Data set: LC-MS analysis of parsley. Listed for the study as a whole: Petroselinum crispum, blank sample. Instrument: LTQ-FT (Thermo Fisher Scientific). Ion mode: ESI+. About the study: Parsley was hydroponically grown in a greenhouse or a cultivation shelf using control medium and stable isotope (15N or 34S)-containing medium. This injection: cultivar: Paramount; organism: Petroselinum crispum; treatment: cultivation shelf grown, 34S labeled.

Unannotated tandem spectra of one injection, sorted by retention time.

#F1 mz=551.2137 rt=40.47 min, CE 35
302.1028 / 22; 303.1370 / 11; 314.8351 / 12; 323.1692 / 13; 353.2108 / 96; 371.0929 / 37; 421.0823 / 12; 429.2430 / 15; 439.2518 / 8; 503.4879 / 17
514.7012 / 8; 532.2092 / 50; 533.3099 / 100; 534.1783 / 10

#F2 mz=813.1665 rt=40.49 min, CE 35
271.1543 / 17; 317.1527 / 18; 359.2048 / 4; 433.1578 / 24; 519.2385 / 3; 547.2523 / 6; 565.2214 / 100; 595.3091 / 3; 607.1794 / 4; 651.2346 / 8
681.2231 / 28; 727.2240 / 4; 777.2601 / 2; 795.3137 / 5

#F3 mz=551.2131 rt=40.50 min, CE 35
284.9728 / 13; 303.2260 / 10; 353.1397 / 100; 367.9990 / 10; 371.1953 / 34; 375.3591 / 18; 384.9754 / 11; 387.1462 / 13; 389.2691 / 9; 421.1967 / 17
505.2563 / 15; 515.3663 / 16; 532.4367 / 59; 533.2885 / 51

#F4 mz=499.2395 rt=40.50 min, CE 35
314.3035 / 12; 331.2513 / 73; 332.2405 / 26; 367.1058 / 7; 382.2860 / 21; 396.3487 / 21; 433.7924 / 7; 434.7294 / 18; 453.5142 / 7; 463.2738 / 19
468.2051 / 8; 480.5327 / 32; 481.4665 / 100; 489.8602 / 8

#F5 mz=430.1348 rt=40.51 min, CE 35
147.0395 / 3; 307.2079 / 8; 355.2018 / 2; 359.1648 / 3; 376.6584 / 4; 377.2849 / 8; 385.3300 / 3; 395.0580 / 100; 411.2628 / 8; 412.2495 / 20
412.9200 / 48; 421.0926 / 3

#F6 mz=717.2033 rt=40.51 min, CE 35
342.1229 / 20; 343.4154 / 18; 351.2722 / 24; 469.2881 / 25; 555.1036 / 53; 635.5797 / 16; 655.1059 / 16; 659.4278 / 26; 662.7908 / 18; 671.4455 / 24
681.3179 / 17; 686.6968 / 20; 698.2855 / 51; 699.3041 / 100

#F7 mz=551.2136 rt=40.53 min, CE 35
191.0474 / 9; 242.0083 / 10; 264.9750 / 10; 351.4214 / 10; 353.2037 / 100; 371.4055 / 11; 387.9811 / 16; 398.9460 / 13; 504.8640 / 14; 507.3802 / 10
519.1385 / 9; 532.2662 / 46; 533.3146 / 89; 541.2178 / 12

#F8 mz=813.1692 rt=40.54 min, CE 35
271.1815 / 18; 317.1612 / 21; 359.1789 / 7; 433.1968 / 17; 519.2032 / 2; 547.1819 / 7; 565.1993 / 100; 589.1709 / 3; 607.2761 / 5; 651.1745 / 8
681.2606 / 19; 727.2017 / 4; 776.9769 / 3; 795.2380 / 6

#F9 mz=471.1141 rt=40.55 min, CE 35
223.1423 / 21; 308.8885 / 17; 311.2993 / 3; 317.1650 / 3; 339.2593 / 5; 348.4204 / 5; 385.2293 / 22; 405.3849 / 3; 427.2903 / 100; 435.4013 / 5
452.3519 / 16; 453.2986 / 33; 459.5524 / 4; 462.4383 / 4

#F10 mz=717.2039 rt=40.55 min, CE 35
395.1360 / 41; 467.2311 / 55; 488.2920 / 40; 532.9925 / 54; 584.6672 / 54; 585.6749 / 44; 622.4379 / 86; 624.5959 / 97; 662.1823 / 47; 663.2491 / 42
672.5873 / 40; 698.3541 / 76; 699.3240 / 100; 703.8029 / 50

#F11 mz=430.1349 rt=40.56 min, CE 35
147.0454 / 5; 307.2053 / 6; 359.0731 / 2; 377.1406 / 16; 395.0251 / 100; 411.2519 / 6; 412.2167 / 15; 412.9935 / 58; 420.3691 / 3

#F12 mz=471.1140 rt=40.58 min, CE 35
223.0875 / 33; 239.2631 / 3; 245.0300 / 3; 309.1772 / 8; 385.2814 / 4; 396.2000 / 3; 407.3542 / 4; 412.2852 / 3; 425.0844 / 4; 427.2425 / 100
428.5119 / 5; 434.8094 / 8; 452.6655 / 9; 453.3902 / 24

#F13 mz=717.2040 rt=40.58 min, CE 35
315.0779 / 33; 446.8782 / 23; 518.2505 / 25; 519.1394 / 36; 541.2948 / 25; 555.1135 / 44; 585.2317 / 29; 587.3036 / 30; 589.8056 / 32; 602.1278 / 35
640.4297 / 47; 673.6329 / 37; 681.3938 / 36; 699.1031 / 100

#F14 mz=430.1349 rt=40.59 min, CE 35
146.9903 / 3; 268.0698 / 2; 307.2618 / 8; 359.0981 / 2; 377.2444 / 13; 385.1642 / 3; 395.1563 / 100; 411.1733 / 7; 412.3159 / 32; 413.0265 / 68

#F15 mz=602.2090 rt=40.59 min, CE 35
223.2296 / 7; 247.0701 / 12; 257.2886 / 8; 275.2772 / 9; 310.2723 / 10; 318.0169 / 7; 405.1666 / 7; 419.2311 / 9; 454.8703 / 7; 455.5373 / 9
566.2357 / 32; 569.1002 / 4; 584.1631 / 100; 590.4786 / 5

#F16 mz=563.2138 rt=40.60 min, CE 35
201.0887 / 13; 337.4105 / 11; 355.1880 / 100; 387.1735 / 14; 478.5706 / 9; 488.4200 / 9; 509.3242 / 9; 516.7848 / 17; 527.0579 / 12; 533.1404 / 11
543.0887 / 11; 544.5467 / 37; 545.3688 / 53; 554.4858 / 20

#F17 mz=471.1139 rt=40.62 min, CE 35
223.1297 / 13; 243.1318 / 3; 265.0731 / 2; 309.2809 / 5; 385.2480 / 10; 424.3626 / 2; 425.4250 / 2; 427.3340 / 100; 453.2482 / 22

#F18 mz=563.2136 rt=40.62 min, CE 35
201.0371 / 6; 314.9820 / 5; 355.2068 / 100; 386.4537 / 5; 395.2308 / 3; 397.0597 / 3; 401.2324 / 7; 415.1758 / 4; 478.7668 / 4; 497.9263 / 4
517.2646 / 17; 543.2276 / 8; 544.4242 / 24; 545.3753 / 40

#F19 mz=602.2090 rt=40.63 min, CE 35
247.0522 / 13; 295.2767 / 7; 387.1030 / 5; 405.1688 / 11; 422.5047 / 11; 437.2061 / 17; 440.2657 / 8; 444.7385 / 5; 473.5234 / 12; 544.3369 / 5
548.5519 / 5; 566.3992 / 20; 572.2912 / 8; 584.0638 / 100

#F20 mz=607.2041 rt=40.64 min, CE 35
359.1779 / 23; 431.2906 / 11; 441.3079 / 21; 445.2776 / 64; 459.2144 / 17; 467.2710 / 32; 473.4474 / 9; 475.0690 / 13; 530.1274 / 10; 570.1934 / 17
575.6956 / 19; 588.1207 / 23; 589.3459 / 100; 592.1038 / 11

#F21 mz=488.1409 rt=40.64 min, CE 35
308.0625 / 19; 323.4000 / 15; 326.3518 / 25; 335.2988 / 18; 355.1675 / 14; 359.1530 / 100; 413.1862 / 18; 414.6863 / 12; 443.3753 / 43; 444.2746 / 40
452.3080 / 18; 469.3708 / 94; 470.2543 / 72; 471.0993 / 31

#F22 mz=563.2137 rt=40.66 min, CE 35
201.1356 / 12; 353.1901 / 4; 355.2467 / 100; 401.2490 / 11; 430.2999 / 5; 433.1620 / 6; 484.9392 / 6; 498.3572 / 5; 517.1736 / 18; 519.1401 / 5
527.1627 / 15; 532.8698 / 4; 544.2363 / 20; 545.2104 / 42

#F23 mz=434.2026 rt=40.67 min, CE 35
132.9360 / 9; 162.8881 / 10; 188.9763 / 36; 201.1299 / 17; 218.9324 / 24; 241.0059 / 12; 254.9178 / 75; 258.7651 / 70; 285.0042 / 100; 294.9636 / 91
302.1685 / 10; 415.2478 / 16; 416.3472 / 60; 425.0525 / 11

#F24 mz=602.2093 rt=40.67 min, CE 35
223.1590 / 8; 231.1473 / 11; 247.0992 / 19; 405.2429 / 17; 422.4666 / 11; 423.1556 / 28; 455.4468 / 8; 473.2340 / 13; 491.0874 / 7; 557.4122 / 9
566.2987 / 32; 584.1393 / 100; 585.1459 / 8; 586.9844 / 7

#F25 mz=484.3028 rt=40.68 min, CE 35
402.3803 / 2; 430.3960 / 5; 448.4186 / 49; 466.3646 / 100

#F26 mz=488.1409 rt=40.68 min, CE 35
213.0114 / 21; 326.1749 / 28; 333.2201 / 13; 335.2121 / 15; 359.1676 / 100; 400.3111 / 21; 413.3510 / 9; 443.2559 / 33; 444.2030 / 36; 451.4397 / 23
452.3762 / 8; 469.3088 / 66; 470.2227 / 57; 478.9115 / 9

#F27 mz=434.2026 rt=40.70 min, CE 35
132.9428 / 20; 171.1399 / 11; 189.0611 / 20; 201.0451 / 33; 206.9362 / 17; 219.0900 / 31; 241.0322 / 10; 254.9767 / 73; 258.8607 / 59; 284.9191 / 100
294.3423 / 14; 295.0329 / 97; 415.2014 / 18; 416.3764 / 48

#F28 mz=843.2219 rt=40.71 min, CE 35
258.1602 / 5; 286.1331 / 10; 301.1722 / 100; 463.1335 / 49; 549.1833 / 34; 595.1799 / 4; 622.5948 / 3; 625.1810 / 8; 667.2540 / 7; 681.2156 / 68
711.1520 / 68; 757.2137 / 9; 799.3257 / 7; 825.3474 / 2

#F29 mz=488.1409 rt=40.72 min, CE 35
212.9682 / 28; 222.9601 / 14; 311.2941 / 16; 326.1179 / 24; 333.2540 / 21; 334.0867 / 13; 335.1980 / 49; 359.0309 / 100; 443.2147 / 26; 444.2683 / 20
451.3780 / 18; 469.3017 / 51; 470.3111 / 42; 471.0366 / 14

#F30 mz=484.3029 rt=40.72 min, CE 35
420.4212 / 2; 430.4385 / 5; 448.4437 / 63; 465.3429 / 2; 466.3839 / 100

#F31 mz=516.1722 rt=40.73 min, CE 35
223.0307 / 100; 230.9780 / 2; 470.3201 / 3; 471.0359 / 5; 498.0405 / 4

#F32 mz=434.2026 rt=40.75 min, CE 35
132.9133 / 12; 162.8810 / 14; 171.0351 / 18; 189.1377 / 19; 201.1610 / 11; 219.0862 / 16; 254.8825 / 67; 258.7689 / 82; 285.0100 / 93; 294.9187 / 100
302.2096 / 16; 398.2240 / 11; 415.2924 / 16; 416.4516 / 50

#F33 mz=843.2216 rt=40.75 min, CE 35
258.1085 / 5; 286.1181 / 11; 301.2269 / 100; 463.1009 / 57; 505.1029 / 3; 549.2025 / 44; 595.3643 / 4; 625.1881 / 6; 667.3100 / 5; 681.2000 / 65
711.2525 / 67; 757.1478 / 18; 799.2604 / 7; 825.4687 / 6

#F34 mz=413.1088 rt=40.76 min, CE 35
147.1722 / 6; 251.2107 / 30; 255.2402 / 5; 289.0371 / 6; 339.3146 / 5; 348.0589 / 6; 351.2440 / 10; 353.3641 / 11; 369.2355 / 8; 381.9801 / 12
389.8829 / 7; 391.9094 / 9; 394.1119 / 30; 395.2292 / 100

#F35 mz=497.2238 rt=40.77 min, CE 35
303.0569 / 9; 320.8628 / 13; 364.8993 / 11; 367.3679 / 7; 375.4046 / 6; 424.2616 / 6; 434.0247 / 16; 453.2649 / 15; 460.3636 / 21; 461.2183 / 30
464.0003 / 10; 468.7453 / 7; 478.3001 / 100; 479.3340 / 74

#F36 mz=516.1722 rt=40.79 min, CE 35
222.9976 / 100; 231.0189 / 2; 470.8892 / 9; 497.5647 / 3; 498.3188 / 3

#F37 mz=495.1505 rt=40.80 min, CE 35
227.1417 / 26; 238.2622 / 19; 307.3309 / 23; 332.3963 / 22; 359.2332 / 18; 366.1473 / 55; 414.0568 / 23; 423.9198 / 28; 439.3716 / 23; 450.9940 / 95
467.3459 / 19; 476.3869 / 35; 477.0450 / 100; 486.1413 / 39

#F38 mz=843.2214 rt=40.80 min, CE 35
258.0582 / 5; 286.1549 / 13; 301.1451 / 100; 463.1390 / 42; 549.2964 / 34; 595.1838 / 14; 666.2138 / 3; 667.2881 / 5; 681.1370 / 63; 693.2830 / 3
711.2206 / 66; 757.0806 / 11; 799.5200 / 5; 825.5543 / 3

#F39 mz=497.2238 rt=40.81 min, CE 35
220.9776 / 9; 230.9270 / 12; 320.8564 / 20; 338.9663 / 14; 355.0413 / 8; 365.1153 / 34; 383.1825 / 9; 437.9721 / 14; 451.2284 / 22; 453.3228 / 32
471.8202 / 18; 478.4232 / 100; 479.3083 / 87; 487.7469 / 33

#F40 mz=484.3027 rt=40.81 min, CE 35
420.3757 / 3; 422.4849 / 3; 430.4629 / 6; 438.5097 / 4; 448.3636 / 75; 465.8899 / 16; 466.4973 / 100; 467.3861 / 2

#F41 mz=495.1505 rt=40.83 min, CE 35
237.1469 / 39; 247.1093 / 54; 319.3490 / 65; 333.2635 / 28; 340.2713 / 36; 347.2733 / 39; 371.8430 / 36; 414.1779 / 98; 432.0859 / 28; 449.5101 / 32
451.2063 / 70; 476.3235 / 58; 477.3496 / 100; 484.3629 / 44

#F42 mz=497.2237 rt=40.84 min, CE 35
203.1332 / 34; 299.0787 / 15; 320.7858 / 67; 338.8975 / 53; 364.9800 / 71; 369.6585 / 15; 387.4346 / 24; 388.2720 / 14; 395.3817 / 16; 432.2967 / 47
437.1992 / 28; 460.4252 / 22; 479.4681 / 100; 488.3877 / 50

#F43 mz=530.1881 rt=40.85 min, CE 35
229.1743 / 49; 247.0511 / 100; 368.2101 / 7; 383.3193 / 11; 401.0632 / 12; 407.3140 / 9; 449.1435 / 9; 459.0101 / 9; 477.0958 / 33; 486.4114 / 10
493.7943 / 8; 494.7814 / 34; 511.2392 / 13; 512.2961 / 34

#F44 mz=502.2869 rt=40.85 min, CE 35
163.0682 / 100; 193.0779 / 23; 223.0283 / 39; 310.1573 / 18; 315.1932 / 7; 336.0452 / 6; 337.0397 / 7; 370.4486 / 7; 372.7993 / 6; 373.4072 / 7
458.0896 / 15; 465.9290 / 8; 484.1937 / 20; 485.3818 / 7

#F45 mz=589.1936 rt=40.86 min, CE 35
201.0612 / 15; 323.2859 / 27; 325.2383 / 100; 341.2268 / 44; 365.2292 / 6; 383.1500 / 8; 427.1415 / 6; 431.3475 / 7; 456.4874 / 6; 545.3221 / 8
553.1061 / 17; 570.4948 / 29; 571.3675 / 27; 579.6608 / 12

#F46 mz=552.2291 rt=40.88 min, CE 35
170.0813 / 10; 178.9125 / 4; 211.0148 / 100; 324.9993 / 4; 371.2277 / 6; 388.9699 / 5; 410.2358 / 8; 446.1757 / 5; 489.3928 / 4; 490.2842 / 3
507.2386 / 32; 508.3038 / 13; 533.1456 / 22; 534.2783 / 21

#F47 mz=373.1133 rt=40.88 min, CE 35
197.0264 / 23; 211.1255 / 6; 259.2185 / 5; 282.3204 / 8; 290.9352 / 4; 294.1808 / 4; 323.2014 / 4; 327.1935 / 34; 329.2357 / 4; 340.8420 / 4
343.3804 / 9; 352.0783 / 7; 355.1231 / 100; 363.8279 / 21

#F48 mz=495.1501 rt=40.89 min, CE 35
240.1872 / 9; 345.3167 / 20; 366.2363 / 9; 372.2665 / 11; 409.3875 / 12; 412.8505 / 9; 431.4420 / 11; 445.1193 / 19; 450.0307 / 38; 451.2976 / 11
465.1299 / 11; 475.2498 / 10; 476.8899 / 100; 486.1584 / 13

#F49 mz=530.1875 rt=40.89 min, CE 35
229.0624 / 47; 247.1404 / 100; 388.1589 / 16; 401.2244 / 14; 406.3439 / 44; 407.4165 / 15; 465.2741 / 8; 467.3652 / 8; 476.9352 / 22; 494.5750 / 34
495.2599 / 10; 497.8909 / 11; 511.7071 / 7; 512.3896 / 18

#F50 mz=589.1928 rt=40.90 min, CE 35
201.1369 / 8; 271.1536 / 7; 323.3283 / 21; 325.1696 / 100; 341.1642 / 42; 378.4005 / 7; 379.1871 / 11; 426.2805 / 13; 427.3046 / 20; 441.2549 / 8
456.3227 / 13; 553.1551 / 12; 570.1275 / 7; 571.3541 / 25

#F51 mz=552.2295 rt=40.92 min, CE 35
170.0684 / 8; 179.0106 / 4; 211.0788 / 100; 325.0733 / 3; 372.9675 / 2; 410.2800 / 5; 446.4029 / 3; 507.2372 / 12; 508.2651 / 6; 533.2476 / 12
534.1915 / 4

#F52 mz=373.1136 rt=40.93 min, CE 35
179.0851 / 21; 184.0554 / 5; 197.0246 / 14; 211.0479 / 6; 219.2038 / 6; 309.6849 / 6; 327.1251 / 5; 336.3169 / 9; 341.1448 / 6; 342.2993 / 13
343.1533 / 21; 345.2870 / 6; 350.2874 / 6; 355.1559 / 100

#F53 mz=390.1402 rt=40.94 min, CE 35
186.8218 / 8; 197.0735 / 13; 282.2715 / 7; 300.1521 / 9; 327.0478 / 7; 344.1282 / 18; 355.1617 / 25; 360.1476 / 9; 368.8630 / 8; 371.2724 / 25
372.2540 / 90; 373.0084 / 100; 380.6585 / 17; 381.6524 / 12

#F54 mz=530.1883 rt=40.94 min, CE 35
220.8682 / 5; 229.2108 / 42; 247.1554 / 100; 383.3546 / 8; 433.2653 / 7; 454.2910 / 6; 459.1432 / 6; 465.8580 / 6; 477.0834 / 52; 492.3383 / 6
494.2479 / 25; 494.8698 / 55; 511.3220 / 9; 512.0004 / 11

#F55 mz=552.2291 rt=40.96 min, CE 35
170.0466 / 8; 179.0016 / 5; 211.0107 / 100; 325.0018 / 4; 507.1347 / 4; 533.4554 / 7; 534.2875 / 4

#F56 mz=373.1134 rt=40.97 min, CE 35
176.9964 / 6; 179.0823 / 27; 196.9668 / 55; 211.0456 / 6; 219.0055 / 6; 257.1595 / 5; 283.1265 / 8; 300.3748 / 4; 327.1177 / 16; 328.9235 / 5
337.2594 / 10; 343.0927 / 20; 355.0365 / 100; 364.3360 / 6

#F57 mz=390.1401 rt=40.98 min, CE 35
116.8904 / 2; 169.0700 / 4; 197.0511 / 6; 210.7798 / 2; 267.0935 / 4; 287.1720 / 2; 309.3438 / 5; 313.0549 / 3; 327.0910 / 6; 355.1349 / 20
372.0835 / 33; 372.9078 / 100; 375.9062 / 5; 381.2393 / 9

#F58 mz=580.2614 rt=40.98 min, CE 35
169.9845 / 14; 179.0871 / 8; 211.0853 / 100; 312.8948 / 2; 417.2156 / 2; 418.1766 / 8; 561.3148 / 3; 562.4374 / 4

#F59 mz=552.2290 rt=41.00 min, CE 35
170.0310 / 9; 179.0995 / 4; 211.0619 / 100; 212.0644 / 2; 325.0392 / 4; 508.2615 / 3; 534.2350 / 6; 535.1814 / 2

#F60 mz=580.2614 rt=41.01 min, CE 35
170.0051 / 11; 179.0520 / 7; 211.0239 / 100; 312.8068 / 2; 417.2263 / 4; 418.1057 / 7; 561.3378 / 2; 562.3530 / 6

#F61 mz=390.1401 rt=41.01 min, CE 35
196.9799 / 12; 287.1448 / 3; 345.0418 / 3; 346.3398 / 3; 355.1148 / 15; 371.3857 / 13; 372.0959 / 16; 372.8860 / 100; 381.8147 / 2

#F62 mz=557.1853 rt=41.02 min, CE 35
395.2066 / 100

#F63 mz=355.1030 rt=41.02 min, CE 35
104.9208 / 6; 122.9192 / 5; 168.9982 / 3; 178.9975 / 64; 187.0663 / 4; 197.0479 / 23; 200.9996 / 7; 215.0137 / 6; 221.0190 / 21; 263.1398 / 7
309.2319 / 3; 319.1236 / 17; 326.3486 / 3; 337.0856 / 100

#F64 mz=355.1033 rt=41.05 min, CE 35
104.9052 / 8; 122.9179 / 4; 168.9543 / 2; 179.0558 / 57; 187.1454 / 2; 196.9907 / 24; 201.0906 / 5; 215.0047 / 10; 221.0256 / 23; 263.0934 / 8
319.1226 / 17; 337.0737 / 100

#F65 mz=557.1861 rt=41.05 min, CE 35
395.1813 / 100; 539.3681 / 2

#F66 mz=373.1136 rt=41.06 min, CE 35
178.8968 / 14; 179.8530 / 19; 196.9750 / 34; 198.0157 / 58; 236.2097 / 15; 287.3253 / 26; 308.2054 / 17; 310.0238 / 22; 314.1836 / 15; 328.3296 / 27
330.3156 / 17; 338.1434 / 27; 356.2636 / 100; 365.3847 / 30

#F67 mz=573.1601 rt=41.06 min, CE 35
297.1329 / 26; 363.1568 / 14; 365.1453 / 4; 393.2179 / 5; 411.2621 / 100; 443.2842 / 60; 444.2759 / 22; 449.2040 / 5; 507.3400 / 7; 519.1301 / 12
528.4080 / 7; 529.2315 / 9; 554.3163 / 28; 555.4173 / 28

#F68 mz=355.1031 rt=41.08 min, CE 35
104.9153 / 7; 122.9348 / 4; 159.0031 / 3; 169.0003 / 4; 178.9741 / 67; 187.0415 / 4; 197.0075 / 26; 201.0221 / 4; 215.0766 / 9; 221.0822 / 19
263.0557 / 10; 319.1394 / 15; 337.0870 / 100

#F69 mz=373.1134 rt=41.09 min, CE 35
179.0425 / 7; 197.1190 / 11; 197.9730 / 13; 254.3117 / 8; 272.1593 / 10; 282.1364 / 8; 284.1950 / 15; 328.2107 / 15; 338.1841 / 18; 343.8604 / 8
355.1645 / 13; 356.1956 / 100; 357.2026 / 18; 365.3795 / 11

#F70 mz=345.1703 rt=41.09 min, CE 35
137.0202 / 7; 212.9407 / 2; 295.2003 / 8; 327.1079 / 100; 336.2090 / 19

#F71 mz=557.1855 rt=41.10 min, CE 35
395.2619 / 100; 539.3011 / 2

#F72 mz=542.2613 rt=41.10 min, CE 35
327.1971 / 56; 345.0473 / 100; 362.2690 / 33; 362.9524 / 69; 379.1884 / 24; 380.1861 / 14; 459.8657 / 12; 468.5311 / 16; 477.6982 / 19; 481.5839 / 10
506.6772 / 8; 523.5192 / 25; 524.4045 / 71; 533.5784 / 9

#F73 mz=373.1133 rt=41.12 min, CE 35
128.0135 / 6; 138.1055 / 6; 198.0383 / 12; 230.0982 / 7; 272.0352 / 17; 300.2744 / 8; 328.2577 / 10; 338.0447 / 12; 344.0206 / 13; 351.9998 / 10
355.2464 / 24; 356.1927 / 100; 357.2631 / 13; 362.0724 / 9

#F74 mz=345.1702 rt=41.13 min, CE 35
136.9879 / 4; 295.1262 / 7; 309.1784 / 2; 327.0657 / 100; 327.8409 / 2; 336.0987 / 18; 336.7437 / 2

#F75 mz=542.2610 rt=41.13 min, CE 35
295.2173 / 5; 327.2833 / 37; 344.9423 / 100; 362.8038 / 56; 365.0339 / 6; 366.2233 / 5; 379.2260 / 13; 380.1631 / 12; 476.8190 / 6; 506.3063 / 6
523.3076 / 30; 524.1915 / 20; 524.8757 / 11; 533.2985 / 7

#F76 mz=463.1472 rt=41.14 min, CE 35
243.1579 / 4; 377.2417 / 32; 383.2960 / 10; 401.2370 / 100; 419.1779 / 3; 444.7581 / 4; 445.3664 / 20

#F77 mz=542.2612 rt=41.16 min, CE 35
230.1244 / 6; 295.1375 / 13; 327.1335 / 75; 344.9814 / 100; 362.2396 / 10; 362.9185 / 54; 379.3829 / 7; 380.3005 / 5; 477.7313 / 10; 507.0684 / 5
523.5381 / 30; 524.4581 / 41; 532.8134 / 8; 533.6987 / 8

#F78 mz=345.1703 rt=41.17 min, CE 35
136.9589 / 3; 295.1949 / 6; 327.1689 / 100; 336.2548 / 18

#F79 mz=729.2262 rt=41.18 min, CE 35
271.1234 / 75; 272.1669 / 65; 273.1196 / 39; 296.9429 / 17; 369.1821 / 14; 405.1558 / 14; 434.4470 / 29; 435.1747 / 16; 566.1750 / 100; 567.2083 / 32
596.8170 / 16; 598.6644 / 12; 694.8554 / 26; 710.4745 / 15

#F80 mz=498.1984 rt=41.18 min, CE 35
147.0379 / 12; 155.0178 / 17; 212.0446 / 14; 221.2262 / 15; 246.0456 / 10; 273.1606 / 12; 300.9806 / 26; 318.1338 / 24; 318.9944 / 17; 462.5262 / 25
463.2520 / 25; 479.3134 / 92; 480.3810 / 100; 481.4973 / 19

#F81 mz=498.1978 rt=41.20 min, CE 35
147.0294 / 24; 155.1215 / 8; 196.0939 / 8; 300.9951 / 38; 318.9509 / 49; 352.0761 / 7; 380.2739 / 6; 409.5029 / 16; 462.1125 / 32; 463.1039 / 13
479.3354 / 45; 480.4287 / 100; 481.4293 / 20; 489.0052 / 16

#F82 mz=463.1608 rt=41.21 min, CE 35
377.2802 / 29; 383.1868 / 9; 401.2717 / 100; 419.1816 / 2; 445.1899 / 28

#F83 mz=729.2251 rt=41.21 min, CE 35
271.1295 / 70; 272.1525 / 52; 273.2406 / 33; 314.3419 / 34; 417.2249 / 30; 433.0491 / 45; 434.2836 / 77; 566.1451 / 100; 567.2360 / 75; 596.2090 / 36
597.2480 / 38; 684.9404 / 29; 709.9112 / 65; 710.8015 / 27

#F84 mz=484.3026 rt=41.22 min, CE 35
430.4579 / 3; 448.3650 / 35; 466.3692 / 100

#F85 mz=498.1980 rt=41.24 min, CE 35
146.9516 / 15; 155.0196 / 10; 215.2078 / 11; 294.2218 / 10; 301.0094 / 68; 319.3031 / 34; 324.0914 / 8; 337.3863 / 11; 437.2143 / 7; 456.4311 / 9
462.0495 / 11; 479.3464 / 43; 480.4118 / 100; 489.5816 / 10

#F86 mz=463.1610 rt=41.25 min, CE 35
146.9977 / 5; 154.9960 / 4; 243.1454 / 4; 301.2360 / 6; 377.3377 / 35; 383.2759 / 10; 401.1923 / 100; 419.2370 / 2; 445.2417 / 28

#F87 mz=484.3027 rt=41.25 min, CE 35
430.4448 / 3; 448.3778 / 40; 466.3971 / 100

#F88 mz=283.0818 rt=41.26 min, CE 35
195.0634 / 17; 236.9944 / 100; 247.1149 / 5; 265.1090 / 17

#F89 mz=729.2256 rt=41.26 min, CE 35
271.1231 / 87; 272.1123 / 67; 273.2935 / 23; 433.2222 / 47; 434.1953 / 69; 512.3980 / 27; 566.4259 / 100; 567.3122 / 61; 580.7429 / 24; 595.6665 / 23
597.0045 / 51; 692.1109 / 31; 710.4001 / 30; 711.2693 / 46

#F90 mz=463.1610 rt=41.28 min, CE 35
146.9279 / 6; 154.9790 / 6; 283.1947 / 2; 301.1599 / 8; 377.2387 / 36; 383.3129 / 10; 401.3134 / 100; 427.2314 / 3; 444.4837 / 5; 445.2238 / 22

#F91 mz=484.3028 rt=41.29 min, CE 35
430.4442 / 4; 448.3798 / 38; 466.3946 / 100
